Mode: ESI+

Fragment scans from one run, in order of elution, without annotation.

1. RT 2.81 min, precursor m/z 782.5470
strong (>30%): 226.949
medium (5-30%): 198.962 200.947 200.961 201.957 203.057 223.145 226.968 227.972 245.002 269.956 272.940 294.072 300.966 311.226 335.024 385.179 414.856 430.036 437.743 438.852 459.215 500.824 502.331 506.851 508.886 546.886 575.495 636.841 637.830 641.869 680.327 739.411 764.840 780.552 780.601

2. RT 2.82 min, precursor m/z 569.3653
strong (>30%): 226.950 371.222
medium (5-30%): 198.956 200.940 221.131 226.886 232.905 242.923 276.920 286.065 298.909 298.951 301.218 312.963 324.949 328.217 330.072 356.960 359.957 362.939 368.886 372.037 398.938 430.900 443.749 456.893 457.853 469.800 481.812 495.763 499.836 503.842 508.938 525.839 542.909 551.765

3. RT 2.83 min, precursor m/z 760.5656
strong (>30%): 226.954 758.576
medium (5-30%): 198.962 216.923 226.943 226.966 227.950 242.927 267.934 297.143 310.910 331.929 334.931 346.918 349.792 360.999 371.137 386.935 426.830 430.915 476.846 477.823 498.381 536.843 544.890 552.866 565.867 626.775 628.846 640.721 676.856 690.265 695.797 704.730 739.754 758.865

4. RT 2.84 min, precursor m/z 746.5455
strong (>30%): 631.570 632.567
medium (5-30%): 200.952 226.953 226.972 245.222 263.237 337.270 369.338 449.305 603.535 604.542 631.629 633.573 744.555
weak (<5%): 284.960 300.894 357.136 467.306 610.838 633.550 633.600 729.556

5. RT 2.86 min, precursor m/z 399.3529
strong (>30%): 201.165 203.176 219.176 231.173 259.205 262.926 297.253 298.271 305.922 311.279 381.351 381.382 382.354
medium (5-30%): 194.934 196.942 202.167 204.959 205.160 215.181 219.214 232.176 233.198 233.216 241.197 255.208 271.256 272.960 273.221 273.257 274.254 289.918 298.864 303.925 330.845 331.920 359.937

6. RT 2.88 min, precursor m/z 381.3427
strong (>30%): 195.124 213.150 227.120 232.076 279.888 283.237 286.926 297.263 321.320 322.964 333.050 333.096 379.346
medium (5-30%): 195.141 200.145 200.969 202.003 205.956 213.166 229.200 250.891 255.206 256.923 262.218 272.986 275.010 285.293 294.072 295.920 299.202 311.120 314.214 322.941 328.957 337.967 338.969

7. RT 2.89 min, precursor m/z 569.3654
strong (>30%): 226.951
medium (5-30%): 242.927 260.973 270.954 270.971 271.874 279.924 281.298 284.021 304.741 317.905 334.912 351.906 362.867 362.924 371.226 373.225 376.898 386.865 388.920 397.912 398.850 410.893 430.842 436.872 441.878 456.932 457.010 457.257 462.419 474.879 479.236 486.856 517.002 526.868 545.190

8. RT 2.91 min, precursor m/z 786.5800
strong (>30%): 226.953 439.222 524.371 783.568 784.576
medium (5-30%): 504.238 508.273 784.633

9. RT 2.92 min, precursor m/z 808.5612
strong (>30%): 226.950 603.539 625.517 626.518 749.501
medium (5-30%): 226.964 226.976 242.921 256.961 267.923 362.866 362.928 363.933 424.892 430.911 465.239 465.258 485.847 488.884 555.764 569.400 573.789 604.536 604.553 605.540 626.540 626.637 627.517 749.535 750.521 763.740 769.109 788.514 789.498 804.772 805.563

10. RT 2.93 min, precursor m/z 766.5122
strong (>30%): 226.953 603.538 604.525 625.515
medium (5-30%): 196.013 230.012 254.019 255.213 256.955 263.057 265.947 270.714 280.901 290.928 364.961 365.903 395.963 401.812 403.793 444.254 444.853 479.869 481.763 508.912 510.835 517.970 556.843 570.920 574.780 584.871 598.831 614.742 626.524 627.528 670.754 687.368

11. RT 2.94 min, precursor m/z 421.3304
strong (>30%): 213.880 216.930 226.947 239.153 254.973 256.938 262.176 264.912 288.921 327.866 388.952
medium (5-30%): 195.122 214.949 218.935 225.121 227.200 233.150 257.923 268.934 274.952 278.923 287.278 317.839 318.970 320.996 326.903 327.119 335.845 354.921 362.057 363.877 365.739 367.234 376.955 377.317 377.859

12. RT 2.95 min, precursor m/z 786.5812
strong (>30%): 226.950 506.356 524.363 525.372 603.531 783.579 784.585

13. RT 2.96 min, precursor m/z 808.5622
strong (>30%): 603.536 625.516 626.524 749.511
medium (5-30%): 226.951 288.919 362.927 465.240 604.539 605.544 750.518
weak (<5%): 262.961 263.235 267.272 440.872 467.834 471.883 625.564 806.592

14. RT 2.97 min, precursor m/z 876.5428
strong (>30%): 226.949 603.528 625.514 626.517 626.524 749.512 750.499 750.516 808.578 808.598 809.600
medium (5-30%): 198.957 225.103 242.927 254.981 294.938 362.928 368.015 381.255 518.812 524.858 536.227 557.725 588.896 603.147 605.527 605.545 626.553 627.532 772.088 788.529 798.767 809.575 810.550 810.593 810.653

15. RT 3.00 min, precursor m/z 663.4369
strong (>30%): 226.956 439.202 495.264 607.390
medium (5-30%): 198.955 233.171 243.944 248.941 275.924 288.910 308.133 325.977 327.036 363.877 382.940 383.144 390.886 451.910 471.913 477.915 479.920 482.909 483.176 484.910 496.256 496.276 504.861 527.189 540.974 551.312 551.334 584.828 595.854 596.558 608.386 649.770

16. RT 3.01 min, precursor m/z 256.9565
strong (>30%): 195.128 196.092 196.918 204.920 210.086 215.039 222.111 225.070 234.960 239.148 240.229
medium (5-30%): 215.088 217.222 224.047 227.209 231.016 242.009 251.828 254.009 254.976 255.211

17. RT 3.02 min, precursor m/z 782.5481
strong (>30%): 225.100 226.951 288.923 524.369
medium (5-30%): 198.957 200.951 232.921 242.922 253.907 270.002 284.961 287.188 294.915 382.958 396.339 411.977 422.891 441.222 442.911 454.853 502.325 502.394 507.902 520.337 530.831 543.840 576.763 581.931 603.540 621.017 640.869 673.866 685.443 695.523 717.893 780.568

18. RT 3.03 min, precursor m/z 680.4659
strong (>30%): 439.203 495.270 496.267 551.332 663.455 664.458
medium (5-30%): 226.951 327.075 383.139 440.209 495.238 496.299 497.278 552.335 607.404 665.460
weak (<5%): 361.832 431.832 439.181 440.238 474.893 663.521

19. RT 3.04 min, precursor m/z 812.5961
strong (>30%): 226.948 627.527 809.596 810.586 810.606
medium (5-30%): 200.961 200.975 207.106 233.173 263.907 272.008 281.933 288.922 294.945 296.923 350.887 362.933 371.172 377.912 378.910 434.240 483.357 498.825 498.890 560.827 599.909 604.546 604.835 610.866 617.877 626.554 627.653 636.799 750.507 789.905 807.809

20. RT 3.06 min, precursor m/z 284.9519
strong (>30%): 198.949 200.880 204.986 209.098 209.130 211.113 213.133 216.073 221.152 228.950 232.902 236.255 240.982 242.953 243.111 245.799 251.180 254.979 256.926 267.147 269.155 269.175 270.082 283.178
medium (5-30%): 255.890

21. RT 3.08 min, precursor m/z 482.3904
strong (>30%): 283.177
medium (5-30%): 200.952 204.909 208.883 208.910 218.922 225.057 226.951 226.975 242.159 246.868 262.924 265.154 269.894 278.897 280.921 284.178 287.936 288.923 291.160 297.146 308.878 362.923 366.826 374.915 375.164 375.853 412.850 417.194 422.800 458.864 462.864 465.347 479.980 482.387 482.392

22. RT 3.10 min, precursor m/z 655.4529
strong (>30%): 200.952 226.948 226.961 246.947 294.937 371.164 376.901 381.904 382.916 393.088 482.986 521.852 524.907 576.546 588.814 637.322
medium (5-30%): 198.962 225.130 228.202 232.897 242.922 243.194 246.935 253.997 260.921 311.258 413.043 424.916 436.217 440.939 452.903 455.947 465.218 498.887 505.910 528.848

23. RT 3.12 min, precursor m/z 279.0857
strong (>30%): 201.048 214.929 219.057
medium (5-30%): 195.830 197.007 197.884 202.050 203.007 203.075 205.251 208.877 209.111 209.876 216.870 216.951 217.010 219.169 220.055 220.841 220.901 220.933 221.942 226.953 234.011 236.907 245.062 245.194 252.930 264.295 277.157 277.193 277.233

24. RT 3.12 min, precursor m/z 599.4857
strong (>30%): 216.923 226.954 288.922 415.261 561.490 562.467
medium (5-30%): 200.948 204.953 216.969 235.982 284.953 298.284 300.244 310.276 311.944 353.881 354.818 356.209 387.959 398.984 414.874 440.293 461.186 463.843 466.808 467.787 470.888 475.854 479.903 504.888 507.867 519.928 529.883 530.916 547.858 552.862

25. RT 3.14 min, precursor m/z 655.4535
strong (>30%): 226.950
medium (5-30%): 199.965 214.936 218.926 237.077 252.912 266.907 286.918 290.909 294.894 298.972 309.282 322.957 328.916 336.202 345.924 359.292 361.038 378.945 382.940 387.905 398.877 444.779 458.858 462.804 466.871 467.105 476.875 531.075 540.781 560.843 580.851 605.219 608.832 618.064 637.324

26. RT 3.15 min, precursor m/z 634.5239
strong (>30%): 337.274 599.504
medium (5-30%): 245.225 261.218 263.238 335.257 338.275 339.282 339.296 600.505 601.508 617.516 618.515
weak (<5%): 337.333 617.488

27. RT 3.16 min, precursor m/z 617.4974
strong (>30%): 226.950
medium (5-30%): 199.122 209.118 220.937 242.926 248.900 288.919 295.246 302.921 314.934 346.901 357.921 391.277 414.939 416.876 430.922 433.895 434.900 435.907 436.909 475.864 477.970 479.852 480.903 490.807 490.952 500.904 506.868 544.844 547.792 547.846 559.827 599.515 601.808 606.801 617.499

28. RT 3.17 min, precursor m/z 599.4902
strong (>30%): 226.951 415.257
medium (5-30%): 200.956 233.176 255.294 256.933 265.169 270.956 288.052 299.264 300.259 304.153 313.273 329.210 335.849 344.914 349.815 358.880 362.927 370.945 394.931 428.986 461.945 462.884 465.311 468.930 474.839 475.897 476.833 482.925 487.302 495.030 520.936 534.867 562.476 587.891

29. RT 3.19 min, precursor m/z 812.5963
strong (>30%): 226.949
medium (5-30%): 198.954 216.922 220.928 226.998 242.929 288.921 294.923 301.206 304.956 308.184 330.848 340.917 362.252 362.921 365.101 390.850 412.300 414.884 424.852 424.909 438.179 441.868 443.862 484.067 494.655 549.717 550.392 576.833 594.804 599.283 617.257 672.787 700.923 742.896 764.955

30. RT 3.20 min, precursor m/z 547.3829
strong (>30%): 249.221 305.136
medium (5-30%): 204.960 211.023 250.225 286.928 298.344 305.170 306.147 306.203 312.937 323.148 323.164 324.159 491.810
weak (<5%): 208.887 226.944 226.954 254.885 336.800 346.162 360.881 365.195 467.834 471.799 475.839 478.904 489.803

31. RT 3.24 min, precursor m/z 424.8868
strong (>30%): 239.150 288.922
medium (5-30%): 200.962 204.863 210.182 220.944 221.145 226.954 232.913 238.905 239.200 240.153 262.948 266.959 275.938 282.213 290.914 296.885 300.167 310.850 324.936 326.923 333.873 335.907 342.079 345.915 354.913 356.906 357.155 360.877 368.817 375.300 382.230 390.989 394.983 423.109

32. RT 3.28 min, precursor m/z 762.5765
strong (>30%): 226.949
medium (5-30%): 216.923 226.985 242.934 262.943 267.938 270.967 281.911 288.920 308.969 326.085 342.912 353.107 362.853 365.230 379.329 404.864 454.833 503.815 510.792 511.230 545.169 568.112 579.524 591.030 595.874 599.503 645.578 645.601 646.659 659.841 677.363 680.966 692.318 699.117 719.214

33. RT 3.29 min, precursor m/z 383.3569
strong (>30%): 201.170 203.174 203.179 214.985 244.996 273.912 273.925 286.914 286.929 333.043 333.071
medium (5-30%): 196.120 196.135 203.025 204.940 205.892 216.028 216.951 231.207 242.870 246.946 250.147 251.179 254.869 257.230 273.026 275.259 277.907 280.895 285.926 298.959 301.941 335.042 346.929 378.901 381.295

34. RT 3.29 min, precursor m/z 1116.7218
strong (>30%): 694.670 695.676
medium (5-30%): 226.953 695.740 696.677 954.696 954.706 1116.734
weak (<5%): 694.722 696.700

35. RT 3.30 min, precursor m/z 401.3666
strong (>30%): 205.104 220.933 296.295 303.929 305.927 347.083 352.940 383.365 384.375 385.090
medium (5-30%): 194.955 203.178 204.090 204.198 216.183 217.204 219.180 223.203 226.932 247.205 250.033 268.221 270.951 273.274 277.993 288.850 288.905 297.291 299.279 332.945 339.880 354.324 365.300 383.402 384.355 390.184

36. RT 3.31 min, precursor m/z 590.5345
strong (>30%): 226.953
medium (5-30%): 214.106 220.938 224.139 227.950 229.068 242.925 246.104 248.060 260.941 267.102 269.926 272.988 284.705 286.986 288.908 324.282 328.922 330.912 347.101 366.926 387.983 388.801 400.015 402.847 426.220 426.950 432.990 444.889 463.134 465.219 499.037 508.302 521.894 524.823 529.704

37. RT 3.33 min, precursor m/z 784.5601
strong (>30%): 226.953 579.533 782.568
medium (5-30%): 198.957 200.949 207.991 254.248 262.861 291.216 309.267 310.914 362.927 430.912 463.875 465.951 476.839 477.889 504.334 507.002 512.873 523.838 525.866 570.383 580.546 581.543 601.335 601.516 601.533 602.528 603.509 606.986 725.503 725.567 726.514 782.486 782.525

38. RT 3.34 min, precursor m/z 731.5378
strong (>30%): 226.951 433.304 713.543 714.542
medium (5-30%): 198.960 211.162 227.956 256.960 303.226 366.327 394.317 402.831 412.289 412.301 412.378 413.302 414.951 424.894 433.310 451.314 479.875 480.950 535.852 596.823 606.873 618.902 715.550 715.580
weak (<5%): 216.920 221.931 253.258 414.299 418.891 435.293 449.299 528.883

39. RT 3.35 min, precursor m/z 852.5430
strong (>30%): 226.952 242.928 579.534 601.505 725.504 784.573 785.589
medium (5-30%): 200.953 226.983 284.960 288.926 455.258 478.914 481.958 533.943 554.931 575.514 601.524 601.583 602.518 633.773 668.294 702.868 704.324 722.144 725.525 726.500 726.526 779.779 784.477 784.644 784.736 786.593 814.287 841.413 846.207

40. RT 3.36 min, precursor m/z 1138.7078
strong (>30%): 226.951 445.063
medium (5-30%): 214.929 216.923 226.976 227.967 242.910 283.026 284.958 310.918 330.837 362.924 407.054 411.073 430.916 445.098 445.123 446.061 558.948 618.700 676.865 683.421 696.832 784.574 785.595 901.755 923.806 927.481 976.693 1070.063 1077.803 1090.525 1103.403 1113.724 1118.777 1123.698
